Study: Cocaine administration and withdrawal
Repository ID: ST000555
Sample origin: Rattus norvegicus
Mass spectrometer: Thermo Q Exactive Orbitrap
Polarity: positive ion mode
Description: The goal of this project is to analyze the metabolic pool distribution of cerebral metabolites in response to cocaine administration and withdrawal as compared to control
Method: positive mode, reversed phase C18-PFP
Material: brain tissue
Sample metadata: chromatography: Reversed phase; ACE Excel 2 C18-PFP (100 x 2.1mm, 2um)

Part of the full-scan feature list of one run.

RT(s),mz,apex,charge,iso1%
261,940.8,5.3e4,-,-
261,851.4,3.6e4,-,-
261,863.2,3.4e4,-,-
262,576.1,9.5e4,1,50
262,570.4,6.2e4,-,-
262,577.5,4.3e4,-,-
262,441.0,3.9e4,-,-
262,852.2,3.4e4,-,-
262,596.4,1.0e5,-,-
262,231.0,6.5e4,-,-
262,214.1,3.4e4,-,-
262,242.0,9.0e4,-,-
262,585.1,5.1e4,-,-
262,598.3,4.4e4,-,-
263,987.4,9.7e4,-,-
263,452.3,7.4e4,-,-
263,994.5,6.0e4,-,-
263,347.1,3.3e4,-,-
263,348.1,3.1e4,-,-
263,751.8,3.1e4,-,-
263,927.4,1.2e5,-,-
263,928.1,1.1e5,-,-
263,865.9,9.5e4,-,-
263,995.2,7.3e4,-,-
263,463.1,7.1e4,-,-
263,996.9,7.0e4,-,-
263,936.5,6.5e4,1,91
263,454.4,5.7e4,1,39
263,605.5,5.5e4,1,44
263,948.7,5.3e4,1,57
263,860.7,5.2e4,1,40
263,968.6,4.8e4,1,60
263,330.1,4.6e4,-,-
263,974.4,4.5e4,1,83
263,951.4,4.4e4,-,-
263,940.2,3.1e4,-,-
264,930.5,1.3e5,1,51
264,983.3,1.3e5,-,-
264,944.5,1.2e5,1,27
264,927.0,1.2e5,-,-
264,611.3,1.2e5,-,-
264,935.8,7.7e4,-,-
264,860.1,7.3e4,1,48
264,935.1,6.3e4,-,-
264,995.7,6.2e4,1,71
264,854.6,6.0e4,1,43
264,943.3,5.6e4,-,-
264,985.2,5.3e4,-,-
264,925.6,4.9e4,-,-
264,993.4,4.5e4,-,-
264,767.3,4.4e4,1,44
264,737.2,4.3e4,-,-
264,600.4,4.0e4,-,-
264,833.0,3.9e4,-,-
264,770.8,3.9e4,-,-
264,907.4,3.8e4,-,-
264,941.7,3.6e4,-,-
264,955.6,3.5e4,1,88
264,947.6,3.3e4,-,-
264,613.3,3.0e4,-,-
264,922.6,1.2e5,1,77
264,919.6,1.1e5,-,-
264,929.7,1.0e5,-,-
264,997.6,9.7e4,1,63
264,759.9,5.9e4,1,51
264,614.5,4.3e4,-,-
264,867.9,4.2e4,-,-
264,765.4,3.6e4,1,64
264,696.8,3.0e4,-,-
265,626.1,1.4e5,-,-
265,914.2,1.2e5,-,-
265,473.9,9.1e4,-,-
265,620.1,4.8e4,-,-
265,248.2,4.2e4,-,-
265,933.7,3.5e4,-,-
265,475.3,3.4e4,-,-
265,991.9,1.0e5,-,-
265,986.1,7.1e4,-,-
265,220.1,6.0e4,-,-
265,230.2,4.7e4,-,-
265,621.1,4.2e4,-,-
265,972.1,3.3e4,-,-
266,485.0,1.4e5,1,42
266,640.7,1.4e5,1,31
266,991.5,8.4e4,-,-
266,634.9,8.4e4,1,41
266,992.5,9.2e4,-,-
266,988.8,9.1e4,1,69
266,993.8,6.9e4,1,81
266,999.0,3.8e4,-,-
267,983.9,9.3e4,-,-
267,649.6,7.0e4,1,32
267,492.5,3.4e4,-,-
267,655.3,1.1e5,-,-
267,187.0,1.0e5,-,-
267,290.2,4.5e4,-,-
267,844.1,4.1e4,-,-
267,491.7,3.7e4,-,-
267,850.8,3.3e4,-,-
267,291.2,3.1e4,-,-
267,965.8,3.0e4,-,-
267,996.0,3.2e4,-,-
267,289.2,3.1e4,-,-
268,236.0,4.2e4,-,-
268,498.4,4.0e4,-,-
268,665.2,3.3e4,-,-
268,839.9,7.4e4,1,35
268,870.8,6.6e4,-,-
268,502.9,5.6e4,-,-
268,781.3,5.2e4,1,64
268,843.1,5.2e4,-,-
268,514.3,4.8e4,-,-
268,756.6,4.5e4,-,-
268,885.6,4.3e4,-,-
268,946.7,4.2e4,-,-
268,505.1,4.1e4,-,-
268,884.2,3.4e4,-,-
268,684.5,7.8e4,-,-
268,783.6,7.7e4,1,46
268,856.5,7.5e4,-,-
268,770.0,7.4e4,-,-
268,883.8,7.1e4,-,-
268,865.3,6.9e4,-,-
268,805.5,6.0e4,-,-
268,788.9,6.0e4,-,-
268,788.0,6.0e4,-,-
268,777.2,5.9e4,-,-
268,796.3,5.3e4,-,-
268,876.8,5.1e4,-,-
268,794.8,4.9e4,-,-
268,909.0,4.9e4,-,-
268,255.2,4.7e4,-,-
268,776.5,4.2e4,-,-
268,678.8,4.0e4,-,-
268,857.1,3.9e4,-,-
268,829.6,3.8e4,-,-
268,673.1,3.7e4,-,-
268,509.6,3.6e4,-,-
268,821.4,3.6e4,-,-
268,944.8,3.4e4,-,-
268,757.2,3.3e4,-,-
269,803.3,1.1e5,1,62
269,871.3,1.0e5,1,67
269,866.1,1.0e5,1,30
269,815.6,9.2e4,-,-
269,851.3,7.9e4,-,-
269,247.2,7.7e4,-,-
269,811.3,7.1e4,-,-
269,819.0,6.9e4,1,65
269,873.3,6.5e4,-,-
269,825.2,5.8e4,-,-
269,751.2,5.6e4,-,-
269,723.7,5.6e4,-,-
269,778.2,5.5e4,1,52
269,788.4,5.1e4,-,-
269,878.6,5.0e4,-,-
269,790.7,4.8e4,-,-
269,791.9,3.9e4,1,80
269,384.2,3.8e4,1,36
269,511.8,3.4e4,-,-
269,529.0,1.3e5,-,-
269,811.0,1.1e5,1,59
269,702.4,7.6e4,-,-
269,805.0,7.2e4,1,72
269,703.1,6.7e4,-,-
269,464.9,6.4e4,-,-
269,858.4,6.0e4,1,50
269,708.2,5.6e4,-,-
269,932.0,5.4e4,1,71
269,724.4,4.9e4,-,-
269,520.4,4.4e4,-,-
269,879.2,4.3e4,1,72
269,720.5,4.3e4,-,-
269,828.4,4.2e4,-,-
269,722.9,4.0e4,-,-
269,783.3,4.0e4,-,-
269,773.2,3.9e4,-,-
269,530.6,3.7e4,-,-
269,833.8,3.6e4,-,-
269,827.3,3.2e4,-,-
269,524.5,3.1e4,-,-
269,525.2,3.1e4,-,-
269,340.1,3.1e4,-,-
269,695.2,3.0e4,-,-
269,268.1,3.0e4,-,-
270,210.2,1.2e5,-,-
270,713.9,1.0e5,1,34
270,699.4,7.9e4,-,-
270,812.7,5.9e4,1,67
270,433.6,5.3e4,-,-
270,940.4,4.3e4,-,-
270,531.4,3.7e4,-,-
270,846.1,3.4e4,-,-
270,883.3,3.1e4,-,-
270,837.7,3.1e4,-,-
270,134.2,3.1e4,-,-
270,838.9,1.4e5,-,-
270,535.8,7.2e4,-,-
270,839.5,7.2e4,1,47
270,231.2,5.9e4,-,-
